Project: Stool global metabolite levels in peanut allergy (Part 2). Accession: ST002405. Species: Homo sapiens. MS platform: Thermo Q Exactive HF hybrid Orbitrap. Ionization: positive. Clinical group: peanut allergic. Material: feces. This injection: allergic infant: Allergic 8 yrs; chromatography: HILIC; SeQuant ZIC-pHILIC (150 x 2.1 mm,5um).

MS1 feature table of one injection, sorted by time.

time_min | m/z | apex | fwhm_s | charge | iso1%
9.74 | 267.135 | 1.6e5 | 27 | - | -
9.74 | 225.097 | 1.5e5 | 16 | - | -
9.74 | 270.099 | 1.1e5 | 11 | - | -
9.74 | 184.600 | 1.1e5 | 12 | - | -
9.76 | 245.114 | 7.1e5 | 24 | 1 | 12
9.76 | 256.117 | 5.1e5 | 18 | 1 | 17
9.76 | 226.083 | 3.8e5 | 11 | - | -
9.76 | 169.036 | 2.4e5 | 11 | - | -
9.76 | 419.200 | 2.2e5 | 13 | - | -
9.76 | 384.211 | 2.0e5 | 14 | - | -
9.76 | 229.081 | 1.3e5 | 11 | - | -
9.76 | 339.154 | 1.2e5 | 9 | - | -
9.76 | 342.141 | 1.2e5 | 63 | - | -
9.78 | 295.164 | 5.7e5 | 13 | - | -
9.78 | 245.112 | 5.0e5 | 28 | - | -
9.78 | 244.080 | 4.8e5 | 17 | - | -
9.78 | 247.128 | 3.8e5 | 16 | - | -
9.78 | 123.045 | 3.4e5 | 7 | - | -
9.78 | 169.036 | 2.9e5 | 12 | - | -
9.78 | 201.088 | 2.6e5 | 23 | - | -
9.78 | 217.154 | 2.4e5 | 24 | - | -
9.78 | 190.145 | 1.7e5 | 10 | - | -
9.78 | 130.087 | 1.4e5 | 19 | - | -
9.78 | 273.143 | 1.3e5 | 14 | - | -
9.78 | 213.124 | 1.2e5 | 9 | - | -
9.80 | 206.102 | 5.1e5 | 11 | - | -
9.80 | 116.049 | 3.5e5 | 6 | - | -
9.80 | 234.096 | 2.9e5 | 19 | - | -
9.80 | 219.135 | 1.9e5 | 17 | - | -
9.80 | 213.123 | 1.2e5 | 21 | - | -
9.82 | 261.143 | 5.9e5 | 17 | 1 | 16
9.82 | 261.145 | 5.6e5 | 21 | 1 | 17
9.82 | 322.148 | 4.9e5 | 44 | - | -
9.82 | 272.135 | 4.0e5 | 12 | - | -
9.82 | 240.085 | 3.9e5 | 17 | - | -
9.82 | 248.125 | 3.4e5 | 19 | - | -
9.82 | 240.088 | 3.2e5 | 12 | - | -
9.82 | 217.119 | 3.1e5 | 19 | - | -
9.82 | 234.098 | 2.8e5 | 14 | - | -
9.82 | 161.092 | 2.6e5 | 17 | - | -
9.82 | 186.076 | 2.6e5 | 20 | - | -
9.82 | 192.087 | 2.6e5 | 21 | - | -
9.82 | 242.103 | 2.3e5 | 30 | - | -
9.82 | 155.045 | 2.3e5 | 12 | - | -
9.82 | 384.215 | 2.1e5 | 14 | - | -
9.82 | 183.077 | 2.0e5 | 10 | - | -
9.82 | 304.149 | 1.9e5 | 17 | - | -
9.82 | 202.119 | 1.7e5 | 27 | - | -
9.82 | 373.210 | 1.6e5 | 12 | - | -
9.82 | 146.981 | 1.5e5 | 33 | - | -
9.82 | 196.082 | 1.5e5 | 10 | - | -
9.82 | 219.133 | 1.4e5 | 19 | - | -
9.82 | 343.184 | 1.4e5 | 14 | - | -
9.82 | 298.150 | 1.3e5 | 17 | - | -
9.82 | 321.157 | 1.3e5 | 11 | - | -
9.82 | 273.118 | 1.3e5 | 14 | - | -
9.82 | 205.050 | 1.2e5 | 9 | - | -
9.82 | 147.044 | 1.1e5 | 7 | - | -
9.85 | 218.114 | 5.7e5 | 13 | - | -
9.85 | 277.091 | 5.6e5 | 22 | - | -
9.85 | 322.151 | 5.0e5 | 33 | - | -
9.85 | 248.123 | 4.2e5 | 17 | - | -
9.85 | 310.127 | 4.1e5 | 16 | 1 | 28
9.85 | 272.132 | 3.5e5 | 19 | - | -
9.85 | 329.184 | 2.4e5 | 16 | - | -
9.85 | 202.108 | 1.9e5 | 12 | - | -
9.85 | 419.205 | 1.8e5 | 16 | - | -
9.85 | 321.154 | 1.6e5 | 14 | - | -
9.85 | 261.116 | 1.5e5 | 15 | - | -
9.85 | 215.140 | 1.5e5 | 15 | - | -
9.85 | 255.106 | 1.4e5 | 17 | - | -
9.85 | 306.154 | 1.4e5 | 20 | - | -
9.85 | 144.066 | 1.1e5 | 17 | - | -
9.85 | 302.134 | 1.1e5 | 24 | - | -
9.87 | 176.170 | 7.4e5 | 15 | 1 | 13
9.87 | 176.086 | 7.1e5 | 17 | - | -
9.87 | 144.983 | 3.1e5 | 26 | - | -
9.87 | 232.130 | 2.4e5 | 12 | - | -
9.87 | 159.045 | 2.0e5 | 9 | - | -
9.87 | 241.120 | 2.0e5 | 23 | - | -
9.87 | 355.199 | 1.8e5 | 9 | - | -
9.87 | 97.992 | 1.7e5 | 11 | - | -
9.87 | 239.104 | 1.7e5 | 22 | - | -
9.87 | 398.226 | 1.6e5 | 9 | - | -
9.87 | 290.122 | 1.6e5 | 31 | - | -
9.87 | 252.122 | 1.5e5 | 21 | - | -
9.87 | 373.207 | 1.5e5 | 14 | - | -
9.87 | 288.117 | 1.3e5 | 19 | - | -
9.87 | 359.180 | 1.3e5 | 21 | - | -
9.87 | 370.148 | 1.1e5 | 9 | - | -
9.90 | 140.107 | 4.5e5 | 9 | - | -
9.90 | 310.130 | 3.8e5 | 10 | 1 | 30
9.90 | 257.114 | 3.2e5 | 30 | - | -
9.90 | 213.099 | 3.1e5 | 23 | - | -
9.90 | 260.198 | 2.9e5 | 20 | - | -
9.90 | 232.128 | 2.7e5 | 15 | - | -
9.90 | 204.097 | 2.6e5 | 12 | - | -
9.90 | 242.101 | 2.5e5 | 27 | - | -
9.90 | 202.107 | 2.4e5 | 14 | - | -
9.90 | 288.204 | 2.1e5 | 17 | - | -
